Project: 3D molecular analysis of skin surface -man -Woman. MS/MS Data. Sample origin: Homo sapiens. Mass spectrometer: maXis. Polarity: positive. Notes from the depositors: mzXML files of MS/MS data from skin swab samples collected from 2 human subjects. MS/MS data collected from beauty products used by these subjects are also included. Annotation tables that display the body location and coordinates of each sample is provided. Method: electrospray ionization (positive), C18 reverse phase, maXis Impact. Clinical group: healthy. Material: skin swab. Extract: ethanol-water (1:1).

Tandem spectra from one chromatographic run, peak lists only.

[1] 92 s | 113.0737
* mz=96.0835 int=1000
* mz=100.0648 int=973

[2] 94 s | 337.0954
* mz=223.0882 int=1000
* mz=166.0801 int=776
* mz=225.1156 int=776
* mz=218.0866 int=759
* mz=335.1804 int=724
* mz=301.8722 int=707
* mz=206.0621 int=690
* mz=321.3017 int=655
* mz=127.8865 int=638
* mz=293.2003 int=517
* mz=296.2071 int=517
* mz=309.9552 int=500
* mz=245.0677 int=397
* mz=131.9105 int=172
* mz=152.8083 int=103
* mz=193.2426 int=86

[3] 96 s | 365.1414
* mz=365.1365 int=1000
* mz=290.8061 int=205
* mz=118.0018 int=182
* mz=305.8622 int=162
* mz=355.8627 int=146
* mz=319.8123 int=143
* mz=301.1604 int=130
* mz=243.0871 int=120
* mz=325.1736 int=120
* mz=205.0834 int=117
* mz=322.9916 int=114
* mz=363.2180 int=104
* mz=330.0477 int=101
* mz=347.8844 int=84
* mz=361.0440 int=81
* mz=363.3167 int=55
* mz=269.2838 int=32

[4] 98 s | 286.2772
* mz=226.9545 int=1000
* mz=117.0911 int=837
* mz=207.2065 int=745
* mz=145.1205 int=709
* mz=283.8226 int=673
* mz=101.0908 int=654
* mz=181.8398 int=582
* mz=179.0646 int=546
* mz=97.0654 int=527
* mz=166.1468 int=491
* mz=286.2756 int=491
* mz=135.1117 int=236

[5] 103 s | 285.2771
* mz=285.2804 int=1000
* mz=146.0138 int=401
* mz=113.0644 int=388
* mz=265.2100 int=381
* mz=231.2050 int=354
* mz=131.0023 int=340
* mz=225.1351 int=340
* mz=247.1316 int=313
* mz=171.0361 int=299
* mz=112.1236 int=292
* mz=248.9873 int=286
* mz=247.1754 int=265
* mz=129.0573 int=259
* mz=221.0476 int=259
* mz=266.1606 int=259
* mz=175.0734 int=252
* mz=206.1793 int=252
* mz=216.2066 int=252

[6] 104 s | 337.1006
* mz=337.1021 int=1000
* mz=295.1940 int=406
* mz=335.2354 int=387
* mz=335.1547 int=369
* mz=219.2138 int=351
* mz=303.9332 int=342
* mz=184.1013 int=333
* mz=335.1255 int=288
* mz=234.0128 int=261
* mz=178.9927 int=189
* mz=151.9177 int=45

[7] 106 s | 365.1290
* mz=183.1086 int=1000
* mz=328.3103 int=764
* mz=312.2437 int=691
* mz=281.9844 int=636
* mz=341.2411 int=636
* mz=363.2364 int=618
* mz=285.2794 int=600
* mz=317.2613 int=582
* mz=342.2456 int=545
* mz=251.1651 int=109

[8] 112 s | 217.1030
* mz=217.1021 int=1000
* mz=134.9452 int=182
* mz=215.0318 int=182
* mz=183.1034 int=173
* mz=185.9341 int=154
* mz=184.2039 int=150
* mz=157.0844 int=145
* mz=144.0866 int=135
* mz=193.9543 int=135
* mz=200.0215 int=117
* mz=77.9356 int=23

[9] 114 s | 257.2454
* mz=257.2437 int=1000
* mz=195.9580 int=358
* mz=230.0202 int=314
* mz=98.9748 int=277
* mz=127.0707 int=277
* mz=129.0867 int=277
* mz=84.8865 int=271
* mz=174.1608 int=264
* mz=199.7711 int=239
* mz=171.1038 int=233
* mz=183.0415 int=233
* mz=199.0740 int=226
* mz=239.1527 int=220
* mz=199.9624 int=214
* mz=214.0114 int=214
* mz=189.1749 int=195
* mz=241.1267 int=195
* mz=233.0486 int=145

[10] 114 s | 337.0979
* mz=149.0210 int=1000
* mz=335.2640 int=889
* mz=335.1214 int=844
* mz=335.2322 int=844
* mz=218.8044 int=400
* mz=315.9478 int=311
* mz=334.7176 int=289
* mz=277.1660 int=200

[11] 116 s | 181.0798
* mz=141.9593 int=1000
* mz=181.0810 int=456
* mz=140.9454 int=327
* mz=97.9696 int=275
* mz=159.9683 int=275
* mz=100.9287 int=257
* mz=179.1817 int=228
* mz=134.0703 int=216
* mz=139.9665 int=193
* mz=156.9695 int=170
* mz=158.1312 int=129
* mz=142.1460 int=111
* mz=91.0552 int=47

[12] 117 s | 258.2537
* mz=258.2511 int=1000
* mz=135.1278 int=885
* mz=234.9422 int=803
* mz=167.9113 int=787
* mz=199.0290 int=787
* mz=219.1164 int=787
* mz=256.2598 int=754
* mz=209.1276 int=721
* mz=145.1181 int=705
* mz=239.1465 int=705
* mz=207.1390 int=688
* mz=229.8661 int=606
* mz=187.1682 int=590
* mz=237.2328 int=590
* mz=93.0718 int=541
* mz=179.1018 int=508

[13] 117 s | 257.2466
* mz=257.2445 int=1000
* mz=179.0991 int=491
* mz=145.1204 int=463
* mz=181.0488 int=426
* mz=217.0413 int=407
* mz=191.0023 int=389
* mz=239.1433 int=389
* mz=149.1326 int=361
* mz=143.9981 int=324
* mz=163.0722 int=306
* mz=219.2136 int=296
* mz=170.0094 int=278
* mz=210.0495 int=278
* mz=217.9365 int=259
* mz=238.1379 int=213
* mz=130.9999 int=148

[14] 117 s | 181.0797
* mz=141.9557 int=1000
* mz=151.0443 int=426
* mz=156.1328 int=391
* mz=97.9675 int=374
* mz=119.0829 int=356
* mz=159.9710 int=322
* mz=118.9722 int=304
* mz=163.9349 int=287
* mz=135.9573 int=252
* mz=143.9790 int=235

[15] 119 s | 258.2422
* mz=130.0562 int=1000
* mz=206.9314 int=1000
* mz=164.9200 int=867
* mz=216.0630 int=711
* mz=226.1454 int=623
* mz=128.0642 int=600
* mz=193.7767 int=333

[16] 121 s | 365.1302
* mz=283.1390 int=1000
* mz=149.0331 int=940
* mz=183.0953 int=900
* mz=363.2064 int=840
* mz=240.8856 int=820
* mz=345.8787 int=820
* mz=250.8342 int=800
* mz=305.1697 int=800
* mz=218.8691 int=760
* mz=324.1191 int=700
* mz=363.2368 int=700
* mz=267.0087 int=420
* mz=345.2534 int=360
* mz=244.9805 int=300
* mz=160.1096 int=240
* mz=160.0668 int=200
* mz=270.2643 int=140

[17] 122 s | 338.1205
* mz=298.3277 int=1000
* mz=251.2347 int=938
* mz=336.1392 int=916
* mz=295.1597 int=792
* mz=199.8329 int=708
* mz=233.8636 int=708
* mz=266.9339 int=688
* mz=296.1214 int=688
* mz=240.9351 int=458
* mz=244.9867 int=250
* mz=207.1292 int=208
* mz=179.0619 int=188

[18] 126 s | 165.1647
* mz=117.0672 int=1000
* mz=128.9802 int=463
* mz=112.0338 int=432
* mz=125.9859 int=432
* mz=118.9482 int=189

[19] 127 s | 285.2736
* mz=117.0867 int=1000
* mz=173.1718 int=681
* mz=136.9244 int=659
* mz=159.1339 int=626
* mz=97.0653 int=615
* mz=110.1125 int=560
* mz=216.8624 int=549
* mz=123.1150 int=473
* mz=243.2326 int=473
* mz=198.0333 int=461
* mz=103.0775 int=439
* mz=127.0392 int=406
* mz=215.1483 int=396
* mz=247.0656 int=384
* mz=283.1523 int=384
* mz=149.1351 int=363
* mz=219.1340 int=363
* mz=233.1122 int=363

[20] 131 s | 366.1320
* mz=284.1445 int=1000
* mz=307.2280 int=1000
* mz=119.8378 int=909
* mz=209.1218 int=841
* mz=349.1920 int=841
* mz=327.1539 int=750
* mz=295.2178 int=727
* mz=212.9906 int=705
* mz=364.3642 int=500
* mz=314.0719 int=295
* mz=312.8316 int=273
* mz=210.7916 int=114
* mz=338.9914 int=114

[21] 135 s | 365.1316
* mz=365.1342 int=1000
* mz=280.6960 int=257
* mz=320.8843 int=203
* mz=173.9664 int=181
* mz=334.2552 int=168
* mz=304.0511 int=155
* mz=254.8852 int=150
* mz=316.8717 int=150
* mz=343.0269 int=133
* mz=252.9633 int=119
* mz=310.2846 int=75
* mz=304.1171 int=58
* mz=317.1198 int=27

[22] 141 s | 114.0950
* mz=114.0928 int=1000
* mz=110.9789 int=267

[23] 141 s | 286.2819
* mz=286.2837 int=1000
* mz=98.0404 int=715
* mz=284.2921 int=702
* mz=211.0980 int=676
* mz=246.8811 int=649
* mz=215.2067 int=636
* mz=216.0075 int=598
* mz=131.0045 int=572
* mz=212.9208 int=572
* mz=268.2769 int=572
* mz=245.2078 int=468
* mz=265.8974 int=442
* mz=104.8981 int=416
* mz=174.8916 int=416
* mz=284.2585 int=390
* mz=225.2245 int=312
* mz=265.9980 int=221

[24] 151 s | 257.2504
* mz=257.2471 int=1000
* mz=242.1161 int=306
* mz=188.9692 int=286
* mz=218.9216 int=275
* mz=172.9856 int=265
* mz=140.1146 int=260
* mz=218.0772 int=260
* mz=139.1128 int=255
* mz=95.0851 int=250
* mz=185.1501 int=235
* mz=229.1360 int=230
* mz=149.1324 int=224
* mz=183.0006 int=224
* mz=239.1445 int=224
* mz=129.0592 int=204
* mz=206.0930 int=204
* mz=237.2200 int=204
* mz=216.9588 int=199

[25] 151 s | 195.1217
* mz=135.0547 int=1000
* mz=136.9242 int=449
* mz=189.9719 int=382
* mz=136.0732 int=360
* mz=178.1093 int=337
* mz=139.0659 int=270
* mz=171.0510 int=247
* mz=179.0322 int=67

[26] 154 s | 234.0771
* mz=234.0764 int=1000
* mz=217.0970 int=794
* mz=213.0805 int=632
* mz=193.9153 int=573
* mz=196.1027 int=176

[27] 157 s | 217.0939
* mz=102.9765 int=1000
* mz=129.9768 int=930
* mz=163.1535 int=895
* mz=170.0172 int=895
* mz=201.1066 int=702
* mz=177.9317 int=667
* mz=125.0038 int=597
* mz=134.9428 int=597
* mz=197.0208 int=316
* mz=125.8463 int=88

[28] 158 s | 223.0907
* mz=223.0944 int=1000
* mz=159.9761 int=477
* mz=176.9375 int=259
* mz=205.1260 int=241
* mz=216.0514 int=201
* mz=221.0238 int=184
* mz=136.8663 int=172
* mz=207.0976 int=161
* mz=207.0518 int=144

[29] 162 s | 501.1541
* mz=501.1540 int=1000
* mz=339.7685 int=535
* mz=260.1133 int=456
* mz=183.0413 int=446
* mz=134.0333 int=416
* mz=253.1151 int=416
* mz=97.0751 int=406
* mz=299.1290 int=406
* mz=412.6527 int=396
* mz=131.8258 int=386
* mz=387.2374 int=376
* mz=304.0058 int=327
* mz=310.1231 int=287
* mz=411.1581 int=257
* mz=499.1999 int=248
* mz=309.1460 int=188
* mz=268.0600 int=168

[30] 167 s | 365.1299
* mz=365.1327 int=1000
* mz=319.9294 int=351
* mz=306.6734 int=344
* mz=261.1094 int=338
* mz=255.1362 int=324
* mz=363.2465 int=304
* mz=286.0263 int=297
* mz=187.1327 int=250
* mz=263.1330 int=250
* mz=335.1398 int=250
* mz=197.1214 int=230
* mz=345.0646 int=203
* mz=121.1224 int=169
* mz=304.1065 int=169
* mz=341.6679 int=88
* mz=261.1319 int=81

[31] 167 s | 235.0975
* mz=233.0773 int=1000
* mz=235.0938 int=822
* mz=203.1240 int=505
* mz=209.0958 int=436
* mz=201.1545 int=426
* mz=213.0835 int=396
* mz=199.1160 int=386
* mz=211.9983 int=366
* mz=80.0128 int=346
* mz=190.0326 int=327
* mz=214.9178 int=327
* mz=151.0737 int=287
* mz=216.1508 int=149
* mz=140.9525 int=139

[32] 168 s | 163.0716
* mz=163.0723 int=1000
* mz=143.9624 int=421
* mz=143.0683 int=393
* mz=161.0934 int=393
* mz=116.9727 int=374
* mz=160.9697 int=374
* mz=137.9443 int=365
* mz=137.0900 int=243

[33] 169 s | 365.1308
* mz=365.1353 int=1000
* mz=297.0569 int=254
* mz=202.9907 int=244
* mz=321.1231 int=209
* mz=185.0800 int=204
* mz=344.1151 int=204
* mz=207.1061 int=194
* mz=205.0176 int=169
* mz=241.1481 int=154
* mz=137.0642 int=149
* mz=335.1289 int=149
* mz=327.0818 int=139
* mz=363.2176 int=124
* mz=341.2376 int=99
* mz=342.8204 int=80
* mz=242.7890 int=60

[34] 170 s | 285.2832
* mz=255.0822 int=1000
* mz=248.2622 int=935
* mz=131.0728 int=871
* mz=121.0961 int=806
* mz=199.0289 int=774
* mz=283.1924 int=726
* mz=269.1038 int=709
* mz=271.1647 int=709
* mz=265.1353 int=693
* mz=139.1104 int=677
* mz=283.1457 int=661
* mz=243.2327 int=645
* mz=251.0863 int=613
* mz=280.9995 int=613
* mz=224.0909 int=581
* mz=247.1345 int=581
* mz=151.0052 int=548
* mz=151.1471 int=548

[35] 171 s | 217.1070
* mz=217.1073 int=1000
* mz=201.0585 int=309
* mz=130.9156 int=293
* mz=183.1032 int=285
* mz=195.9466 int=252
* mz=101.9269 int=244
* mz=153.1207 int=211
* mz=108.0773 int=195
* mz=161.0679 int=49

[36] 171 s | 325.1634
* mz=285.2759 int=1000
* mz=278.1042 int=359
* mz=270.0219 int=327
* mz=137.1364 int=314
* mz=108.0152 int=288
* mz=303.2952 int=288
* mz=303.0556 int=268
* mz=249.2446 int=229
* mz=323.1445 int=222
* mz=265.2486 int=209
* mz=201.1826 int=183
* mz=261.8108 int=150
* mz=260.1806 int=98
* mz=261.0835 int=85
* mz=133.8352 int=78
* mz=133.8743 int=78
* mz=262.1523 int=52

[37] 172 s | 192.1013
* mz=149.9699 int=1000
* mz=150.0899 int=823
* mz=135.0564 int=806
* mz=174.0844 int=806
* mz=155.0651 int=790
* mz=174.1448 int=726
* mz=97.8965 int=694
* mz=157.0817 int=677
* mz=168.9780 int=661
* mz=167.9473 int=613
* mz=133.0994 int=548
* mz=149.0767 int=548
* mz=165.0555 int=516
* mz=167.9758 int=468
* mz=142.0652 int=161

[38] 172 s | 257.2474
* mz=211.0603 int=1000
* mz=83.9975 int=898
* mz=223.1355 int=797
* mz=109.0645 int=780
* mz=159.0937 int=763
* mz=213.0569 int=695
* mz=167.1435 int=661
* mz=239.1279 int=661
* mz=239.1560 int=559
* mz=237.1192 int=509
* mz=211.1615 int=475
* mz=239.0725 int=458
* mz=255.1266 int=441
* mz=131.0386 int=424
* mz=165.0811 int=254
* mz=225.0692 int=136
* mz=110.8636 int=85

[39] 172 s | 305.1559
* mz=149.0548 int=1000
* mz=259.0807 int=960
* mz=169.0582 int=880
* mz=284.0470 int=880
* mz=193.0847 int=820
* mz=137.0594 int=780
* mz=105.0081 int=760
* mz=191.0711 int=740
* mz=261.0417 int=700
* mz=155.0825 int=620
* mz=290.1509 int=580
* mz=129.0888 int=500
* mz=143.1205 int=100
* mz=229.2252 int=100

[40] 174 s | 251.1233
* mz=251.1231 int=1000
* mz=126.0451 int=264
* mz=121.1026 int=234
* mz=191.0601 int=214
* mz=205.0461 int=199
* mz=249.1065 int=199
* mz=121.0632 int=184
* mz=187.0728 int=179
* mz=133.9665 int=169
* mz=231.1079 int=169
* mz=175.9302 int=154
* mz=186.7898 int=154
* mz=129.0662 int=149
* mz=235.0550 int=139
* mz=205.0147 int=119
* mz=110.8447 int=30
* mz=169.1113 int=25

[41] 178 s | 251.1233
* mz=251.1237 int=1000
* mz=234.0490 int=265
* mz=82.9483 int=260
* mz=199.0513 int=225
* mz=193.9651 int=221
* mz=193.0819 int=186
* mz=171.0593 int=181
* mz=195.0977 int=177
* mz=232.0710 int=172
* mz=196.1472 int=167
* mz=118.0726 int=157
* mz=249.1001 int=157
* mz=152.0660 int=152
* mz=214.9994 int=147
* mz=205.0318 int=123

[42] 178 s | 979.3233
* mz=501.1550 int=1000
* mz=502.1572 int=485
* mz=505.1242 int=285
* mz=170.0534 int=196
* mz=727.0297 int=192
* mz=579.1623 int=188
* mz=841.2295 int=177
* mz=409.1788 int=169
* mz=581.1710 int=161
* mz=652.9025 int=154
* mz=359.9852 int=150
* mz=855.0945 int=150
* mz=496.1981 int=146
* mz=863.2035 int=142
* mz=204.9890 int=131
* mz=235.0397 int=131
* mz=559.0973 int=123
* mz=465.1549 int=119

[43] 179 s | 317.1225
* mz=209.0813 int=1000
* mz=197.0809 int=553
* mz=279.1408 int=468
* mz=155.0799 int=454
* mz=248.0772 int=397
* mz=149.0695 int=376
* mz=185.0746 int=362
* mz=281.1050 int=362
* mz=108.0587 int=347
* mz=315.1450 int=333
* mz=116.0638 int=326
* mz=167.0689 int=326
* mz=182.0544 int=319
* mz=196.0553 int=319
* mz=125.0527 int=312
* mz=274.0631 int=312
* mz=283.1388 int=312
* mz=315.1120 int=312

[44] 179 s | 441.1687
* mz=441.1733 int=1000
* mz=227.1312 int=425
* mz=241.1450 int=388
* mz=299.8937 int=351
* mz=254.1389 int=336
* mz=321.2729 int=336
* mz=310.1512 int=328
* mz=267.2622 int=321
* mz=311.1369 int=321
* mz=228.0981 int=291
* mz=265.1490 int=291
* mz=372.1632 int=291
* mz=258.0789 int=284
* mz=263.0975 int=284
* mz=147.0811 int=269
* mz=438.2298 int=261
* mz=75.0038 int=254
* mz=307.1441 int=254

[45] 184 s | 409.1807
* mz=409.1805 int=1000
* mz=233.1183 int=445
* mz=353.1378 int=409
* mz=182.0812 int=365
* mz=259.0710 int=365
* mz=268.0795 int=350
* mz=278.1598 int=328
* mz=365.2496 int=328
* mz=277.0663 int=299
* mz=201.0867 int=277
* mz=251.1063 int=263
* mz=233.0909 int=241
* mz=392.9925 int=226
* mz=215.0782 int=219
* mz=297.1289 int=219
* mz=407.1804 int=219
* mz=389.1667 int=212
* mz=157.0966 int=204

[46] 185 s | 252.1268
* mz=245.9061 int=1000
* mz=246.7339 int=1000
* mz=162.8916 int=978
* mz=209.1158 int=978
* mz=250.1534 int=955
* mz=79.9665 int=866
* mz=250.0810 int=844
* mz=211.9865 int=755
* mz=175.1521 int=733
* mz=237.1896 int=733
* mz=201.0104 int=577
* mz=123.1171 int=466
* mz=189.0460 int=400

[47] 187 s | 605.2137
* mz=603.1998 int=1000
* mz=605.2218 int=785
* mz=602.1666 int=731
* mz=244.9178 int=570
* mz=367.2263 int=570
* mz=586.0270 int=538
* mz=406.0083 int=516
* mz=341.0609 int=505
* mz=462.1077 int=495
* mz=565.6956 int=495
* mz=329.7398 int=441
* mz=356.1098 int=441
* mz=533.2233 int=441
* mz=144.0935 int=430
* mz=323.1189 int=430
* mz=484.1551 int=430
* mz=379.0792 int=419
* mz=594.1785 int=419

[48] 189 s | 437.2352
* mz=437.2357 int=1000
* mz=319.0789 int=596
* mz=412.1755 int=471
* mz=271.0826 int=452
* mz=392.1248 int=433
* mz=325.2448 int=423
* mz=265.1480 int=394
* mz=285.1415 int=394
* mz=361.1076 int=394
* mz=251.0893 int=385
* mz=349.1693 int=385
* mz=409.2834 int=385
* mz=379.2303 int=375
* mz=253.1308 int=356
* mz=239.1247 int=336
* mz=325.2806 int=336
* mz=305.1102 int=327
* mz=233.0756 int=317

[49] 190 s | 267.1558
* mz=267.1571 int=1000
* mz=249.1118 int=265
* mz=141.0754 int=191
* mz=265.1411 int=167
* mz=205.0856 int=159
* mz=161.0619 int=130
* mz=250.1190 int=128
* mz=169.0195 int=124
* mz=257.1047 int=122
* mz=99.0440 int=120
* mz=174.0640 int=117
* mz=184.1038 int=107
* mz=247.0188 int=107
* mz=128.0675 int=102
* mz=142.0709 int=102
* mz=217.0882 int=102
* mz=175.0733 int=100
* mz=147.0376 int=98

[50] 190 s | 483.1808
* mz=483.1769 int=1000
* mz=181.0473 int=373
* mz=438.5215 int=277
* mz=137.0526 int=236
* mz=481.2564 int=236
* mz=239.1218 int=218
* mz=442.0211 int=218
* mz=321.0981 int=209
* mz=317.1409 int=205
* mz=267.1126 int=200
* mz=267.1646 int=200
* mz=319.0756 int=200
* mz=123.0419 int=191
* mz=301.0184 int=191
* mz=104.0437 int=186
* mz=283.1656 int=186
* mz=339.1415 int=186
* mz=321.1450 int=182

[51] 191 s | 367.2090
* mz=365.1353 int=1000
* mz=367.2085 int=892
* mz=365.1976 int=524
* mz=234.1253 int=404
* mz=357.2265 int=343
* mz=352.2520 int=325
* mz=130.0812 int=319
* mz=255.2507 int=319
* mz=136.0502 int=313
* mz=106.0735 int=289
* mz=284.1746 int=277
* mz=235.1008 int=259
* mz=250.0813 int=259
* mz=241.0492 int=241
* mz=204.1124 int=235
* mz=194.9005 int=229
* mz=365.2512 int=229
* mz=117.0867 int=223

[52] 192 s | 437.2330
* mz=437.2352 int=1000
* mz=179.1045 int=303
* mz=299.1189 int=291
* mz=353.2690 int=291
* mz=174.0977 int=285
* mz=219.0311 int=267
* mz=320.0934 int=242
* mz=130.0654 int=236
* mz=416.1902 int=230
* mz=325.1124 int=212
* mz=381.1208 int=212
* mz=341.2451 int=206
* mz=435.1938 int=206
* mz=413.0695 int=200
* mz=417.1530 int=200
* mz=237.1041 int=194
* mz=263.1170 int=194
* mz=286.0736 int=194

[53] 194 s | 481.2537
* mz=478.6885 int=1000
* mz=315.1248 int=869
* mz=263.0752 int=536
* mz=282.1152 int=525
* mz=199.0966 int=505
* mz=356.1143 int=495
* mz=210.0238 int=465
* mz=421.1793 int=455
* mz=297.1586 int=445
* mz=191.0658 int=434
* mz=281.1402 int=424
* mz=275.0726 int=414
* mz=283.1498 int=414
* mz=352.7906 int=414
* mz=329.9826 int=404
* mz=473.1439 int=404
* mz=265.0999 int=394
* mz=338.1017 int=394

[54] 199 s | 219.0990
* mz=219.0990 int=1000
* mz=217.1113 int=589
* mz=217.0854 int=500
* mz=206.0021 int=438
* mz=173.0620 int=420
* mz=187.0702 int=420
* mz=157.0644 int=384
* mz=104.0884 int=330
* mz=194.1095 int=330
* mz=146.0696 int=322
* mz=201.0893 int=322
* mz=185.0639 int=303
* mz=143.0706 int=295
* mz=174.0715 int=286
* mz=116.9124 int=277
* mz=145.0677 int=268
* mz=118.0579 int=45

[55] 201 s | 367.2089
* mz=365.1357 int=1000
* mz=367.2094 int=673
* mz=338.1855 int=379
* mz=274.0302 int=359
* mz=313.1343 int=353
* mz=346.1377 int=333
* mz=288.0934 int=327
* mz=245.0894 int=314
* mz=295.1869 int=301
* mz=154.0902 int=274
* mz=294.9510 int=261
* mz=207.1090 int=255
* mz=289.7647 int=255
* mz=181.0488 int=235
* mz=199.0879 int=235
* mz=196.0554 int=229
* mz=169.0402 int=222
* mz=221.2220 int=222

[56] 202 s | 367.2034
* mz=365.1368 int=1000
* mz=313.1904 int=418
* mz=125.0994 int=329
* mz=199.0681 int=297
* mz=207.1432 int=297
* mz=337.0735 int=297
* mz=182.0865 int=291
* mz=338.0938 int=285
* mz=349.2084 int=285
* mz=283.1587 int=272
* mz=201.0867 int=266
* mz=236.1453 int=266
* mz=365.1773 int=266
* mz=227.0891 int=260
* mz=307.1579 int=260
* mz=331.2016 int=260
* mz=163.0390 int=253
* mz=254.8595 int=253

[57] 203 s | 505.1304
* mz=505.1318 int=1000
* mz=209.1512 int=266
* mz=100.0070 int=209
* mz=166.8579 int=202
* mz=119.0850 int=199
* mz=209.1129 int=199
* mz=441.0882 int=177
* mz=460.1460 int=177
* mz=151.0369 int=174
* mz=165.9721 int=174
* mz=191.1453 int=167
* mz=294.1310 int=167
* mz=255.0343 int=163
* mz=133.0672 int=152
* mz=372.2282 int=152
* mz=137.0944 int=149
* mz=330.1049 int=145
* mz=433.1735 int=142

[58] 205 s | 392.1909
* mz=392.1935 int=1000
* mz=260.1500 int=950
* mz=302.1279 int=222
* mz=334.0986 int=207
* mz=179.0804 int=203
* mz=373.1853 int=195
* mz=355.2356 int=188
* mz=145.0965 int=180
* mz=177.0937 int=180
* mz=83.0281 int=169
* mz=261.1549 int=169
* mz=77.1022 int=157
* mz=160.0643 int=157
* mz=325.1553 int=153
* mz=357.1663 int=153
* mz=200.9965 int=149
* mz=161.0604 int=146
* mz=197.1521 int=146

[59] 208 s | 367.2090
* mz=365.1358 int=1000
* mz=365.2029 int=792
* mz=261.1544 int=399
* mz=291.0977 int=393
* mz=367.2068 int=381
* mz=175.9989 int=339
* mz=300.7077 int=333
* mz=192.9880 int=292
* mz=197.0124 int=268
* mz=365.1700 int=244
* mz=161.0932 int=232
* mz=181.0531 int=232
* mz=263.1524 int=232
* mz=307.1685 int=226
* mz=155.0726 int=220
* mz=345.1238 int=220
* mz=139.0708 int=208
* mz=249.1631 int=208

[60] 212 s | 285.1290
* mz=285.1312 int=1000
* mz=173.9216 int=283
* mz=283.1522 int=230
* mz=209.1156 int=226
* mz=131.1024 int=217
* mz=109.1019 int=204
* mz=283.0081 int=204
* mz=121.1048 int=196
* mz=151.0589 int=191
* mz=266.2577 int=191
* mz=266.0694 int=187
* mz=268.1447 int=174
* mz=135.0398 int=170
* mz=223.0820 int=170
* mz=223.1355 int=161
* mz=267.1158 int=156
* mz=199.0036 int=152
* mz=229.2237 int=152

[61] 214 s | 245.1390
* mz=171.1043 int=1000
* mz=214.0897 int=566
* mz=161.0956 int=500
* mz=205.0887 int=481
* mz=183.1058 int=472
* mz=163.1178 int=453
* mz=218.0157 int=443
* mz=93.0736 int=434
* mz=245.1371 int=434
* mz=111.0459 int=425
* mz=173.0591 int=415
* mz=189.1035 int=396
* mz=182.1510 int=387
* mz=190.1285 int=358
* mz=156.0556 int=311
* mz=214.0694 int=292
* mz=185.1124 int=283
* mz=198.1804 int=255

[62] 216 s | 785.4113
* mz=785.4168 int=1000
* mz=578.3099 int=258
* mz=603.2466 int=199
* mz=220.1781 int=188
* mz=371.0503 int=184
* mz=434.1938 int=184
* mz=285.9992 int=173
* mz=782.8825 int=170
* mz=412.1998 int=166
* mz=205.0574 int=155
* mz=260.7523 int=155
* mz=265.1319 int=155
* mz=289.1177 int=155
* mz=184.0443 int=151
* mz=549.1647 int=151
* mz=564.9859 int=151
* mz=311.1684 int=148
* mz=449.2560 int=148

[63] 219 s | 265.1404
* mz=265.1399 int=1000
* mz=205.0872 int=244
* mz=209.1146 int=217
* mz=173.0582 int=157
* mz=211.1005 int=157
* mz=243.7793 int=145
* mz=121.1048 int=135
* mz=149.1059 int=135
* mz=129.0594 int=126
* mz=149.0379 int=126
* mz=221.0977 int=126
* mz=231.1378 int=123
* mz=107.8747 int=117
* mz=263.1299 int=117
* mz=104.0538 int=111
* mz=139.0074 int=108
* mz=261.0386 int=105
* mz=159.0510 int=102

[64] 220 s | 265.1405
* mz=265.1407 int=1000
* mz=263.1285 int=215
* mz=209.1132 int=99
* mz=203.2601 int=92
* mz=173.0644 int=90
* mz=116.0530 int=88
* mz=205.1201 int=81
* mz=209.0871 int=81
* mz=99.0836 int=79
* mz=190.0517 int=76
* mz=231.0655 int=76
* mz=165.1297 int=74
* mz=258.2708 int=72
* mz=249.1511 int=70
* mz=119.0872 int=69
* mz=197.1185 int=69
* mz=250.2201 int=67
* mz=249.1097 int=65

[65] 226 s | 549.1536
* mz=549.1498 int=1000
* mz=337.1020 int=268
* mz=546.3182 int=239
* mz=406.1204 int=211
* mz=366.1513 int=201
* mz=338.1850 int=183
* mz=438.0417 int=176
* mz=447.1951 int=176
* mz=337.1719 int=169
* mz=343.0927 int=169
* mz=385.0663 int=158
* mz=249.1595 int=155
* mz=401.1261 int=155
* mz=209.0437 int=148
* mz=336.1458 int=148
* mz=366.1856 int=148
* mz=402.1872 int=141
* mz=437.1341 int=141

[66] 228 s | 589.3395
* mz=589.3336 int=1000
* mz=528.7106 int=244
* mz=303.0452 int=240
* mz=546.1744 int=240
* mz=536.3301 int=233
* mz=379.2459 int=229
* mz=514.8309 int=218
* mz=586.8392 int=214
* mz=586.1909 int=210
* mz=492.2821 int=202
* mz=118.9526 int=198
* mz=133.0902 int=191
* mz=360.2042 int=191
* mz=483.6779 int=191
* mz=207.1003 int=187
* mz=407.2025 int=183
* mz=478.2958 int=183
* mz=329.9748 int=179

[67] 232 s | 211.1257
* mz=149.0597 int=1000
* mz=211.1270 int=387
* mz=196.1363 int=189
* mz=195.1202 int=160
* mz=105.0344 int=145
* mz=191.1015 int=145
* mz=183.1007 int=141
* mz=95.9723 int=132
* mz=119.0873 int=129
* mz=109.1082 int=126
* mz=121.0655 int=123
* mz=178.0592 int=123
* mz=193.1540 int=123
* mz=172.2094 int=120
* mz=194.1650 int=120
* mz=165.0991 int=113
* mz=171.0309 int=113
* mz=193.1125 int=110

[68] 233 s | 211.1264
* mz=149.0609 int=1000
* mz=211.1289 int=678
* mz=159.0459 int=557
* mz=200.1170 int=461
* mz=125.9870 int=409
* mz=209.1157 int=409
* mz=99.0440 int=391
* mz=107.0864 int=391
* mz=191.1398 int=391
* mz=177.1333 int=383
* mz=193.1566 int=383
* mz=209.0784 int=383
* mz=194.0931 int=356
* mz=209.0526 int=339
* mz=150.0723 int=330
* mz=177.0804 int=322
* mz=195.1005 int=322
* mz=209.1590 int=313

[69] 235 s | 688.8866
* mz=351.1763 int=1000
* mz=686.3858 int=926
* mz=688.8792 int=876
* mz=680.5864 int=802
* mz=487.2741 int=729
* mz=677.9150 int=729
* mz=149.0646 int=704
* mz=383.2177 int=691
* mz=552.1961 int=667
* mz=569.3231 int=667
* mz=351.0576 int=642
* mz=468.1302 int=629
* mz=393.1898 int=617
* mz=580.7297 int=605
* mz=659.3058 int=605
* mz=167.0741 int=580
* mz=319.1501 int=580
* mz=335.1818 int=580

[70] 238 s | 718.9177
* mz=718.9120 int=1000
* mz=531.6165 int=716
* mz=421.1870 int=692
* mz=700.4133 int=692
* mz=353.1530 int=630
* mz=334.0732 int=605
* mz=621.1375 int=605
* mz=679.6680 int=605
* mz=123.0444 int=593
* mz=710.8922 int=593
* mz=703.2289 int=568
* mz=715.1226 int=568
* mz=308.1007 int=543
* mz=393.2141 int=543
* mz=400.1587 int=543
* mz=107.0515 int=518
* mz=513.1122 int=518
* mz=677.4127 int=518

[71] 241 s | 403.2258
* mz=403.2279 int=1000
* mz=245.1362 int=322
* mz=379.3277 int=286
* mz=385.1021 int=286
* mz=265.1304 int=271
* mz=277.0930 int=265
* mz=199.0908 int=260
* mz=215.1017 int=260
* mz=341.0723 int=260
* mz=367.2496 int=250
* mz=347.1569 int=235
* mz=246.1594 int=230
* mz=249.1474 int=230
* mz=306.1823 int=230
* mz=217.0942 int=224
* mz=213.1591 int=219
* mz=225.0574 int=219
* mz=219.0723 int=214

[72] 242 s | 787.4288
* mz=787.4377 int=1000
* mz=367.1963 int=447
* mz=628.5855 int=317
* mz=759.2957 int=312
* mz=570.3307 int=281
* mz=784.2205 int=261
* mz=281.1331 int=256
* mz=441.1723 int=251
* mz=610.9465 int=251
* mz=511.1350 int=236
* mz=364.1780 int=231
* mz=323.1988 int=226
* mz=558.0394 int=226
* mz=373.2008 int=211
* mz=435.2726 int=211
* mz=499.1335 int=211
* mz=568.2507 int=211
* mz=784.3828 int=211

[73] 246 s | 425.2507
* mz=423.1965 int=1000
* mz=160.9922 int=651
* mz=329.2162 int=651
* mz=216.1158 int=640
* mz=319.2178 int=640
* mz=180.0726 int=629
* mz=377.2179 int=629
* mz=318.1661 int=618
* mz=329.7076 int=607
* mz=332.1406 int=607
* mz=380.1964 int=595
* mz=237.1577 int=562
* mz=358.6989 int=539
* mz=379.2501 int=539
* mz=309.1356 int=517
* mz=341.1384 int=517
* mz=221.1405 int=506
* mz=265.1451 int=506

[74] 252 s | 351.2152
* mz=351.2120 int=1000
* mz=349.2030 int=241
* mz=349.1608 int=157
* mz=199.0907 int=123
* mz=258.0789 int=118
* mz=228.9948 int=116
* mz=234.9604 int=105
* mz=241.1635 int=103
* mz=201.1686 int=101
* mz=229.0490 int=99
* mz=248.9557 int=99
* mz=335.1580 int=99
* mz=194.1926 int=95
* mz=305.1382 int=90
* mz=331.1909 int=88
* mz=172.1283 int=86
* mz=193.1179 int=86
* mz=305.1660 int=86
